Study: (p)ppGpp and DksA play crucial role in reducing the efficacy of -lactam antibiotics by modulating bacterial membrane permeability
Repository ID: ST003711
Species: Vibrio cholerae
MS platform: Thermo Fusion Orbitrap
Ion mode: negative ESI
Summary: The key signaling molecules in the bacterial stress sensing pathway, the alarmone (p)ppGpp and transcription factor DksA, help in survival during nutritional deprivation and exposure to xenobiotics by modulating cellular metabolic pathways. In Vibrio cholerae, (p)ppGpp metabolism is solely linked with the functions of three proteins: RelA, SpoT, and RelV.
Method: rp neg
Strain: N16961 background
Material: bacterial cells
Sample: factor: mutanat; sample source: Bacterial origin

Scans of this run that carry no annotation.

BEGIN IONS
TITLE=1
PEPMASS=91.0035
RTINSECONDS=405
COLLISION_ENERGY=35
55.612 98
59.126 94
61.823 100
END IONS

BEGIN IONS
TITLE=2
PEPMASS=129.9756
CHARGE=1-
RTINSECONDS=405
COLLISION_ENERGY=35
61.988 100
END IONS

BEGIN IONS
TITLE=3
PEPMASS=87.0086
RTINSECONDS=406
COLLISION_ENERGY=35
56.517 100
56.564 91
67.027 89
77.538 90
END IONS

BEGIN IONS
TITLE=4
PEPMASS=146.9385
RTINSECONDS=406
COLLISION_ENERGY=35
61.988 100
END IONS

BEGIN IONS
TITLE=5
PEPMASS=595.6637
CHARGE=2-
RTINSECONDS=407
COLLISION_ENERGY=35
70.311 18
70.468 16
71.425 17
77.134 19
77.190 18
78.959 41
95.876 16
102.195 16
111.648 17
123.410 18
128.443 19
158.925 20
167.469 17
263.606 22
272.957 20
402.993 30
595.663 100
648.595 18
END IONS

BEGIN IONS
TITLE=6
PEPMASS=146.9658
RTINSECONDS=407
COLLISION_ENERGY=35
61.988 100
END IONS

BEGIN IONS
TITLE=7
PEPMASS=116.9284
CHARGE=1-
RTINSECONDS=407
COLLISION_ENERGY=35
64.988 5
73.029 17
99.925 100
116.928 77
END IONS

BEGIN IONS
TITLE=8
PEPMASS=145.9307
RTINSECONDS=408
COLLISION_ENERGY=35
52.078 25
57.056 21
57.946 24
60.905 23
61.988 100
65.956 26
94.102 26
108.061 22
END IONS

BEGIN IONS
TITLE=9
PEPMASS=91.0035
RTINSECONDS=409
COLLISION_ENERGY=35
50.630 93
53.373 89
58.827 84
59.307 100
63.193 86
68.421 87
70.316 95
70.809 100
71.598 86
74.529 81
END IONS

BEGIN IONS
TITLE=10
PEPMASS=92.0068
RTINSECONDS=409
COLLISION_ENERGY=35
50.277 89
60.669 94
64.018 89
65.829 90
81.450 86
84.163 100
END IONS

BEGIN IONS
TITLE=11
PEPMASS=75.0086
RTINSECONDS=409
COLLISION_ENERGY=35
56.198 18
58.859 19
62.849 21
63.007 20
75.008 100
END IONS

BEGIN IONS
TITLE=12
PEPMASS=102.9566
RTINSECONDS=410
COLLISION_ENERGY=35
51.623 87
53.993 100
55.978 83
56.118 87
57.303 92
59.461 85
60.445 84
66.348 90
88.417 79
90.737 90
END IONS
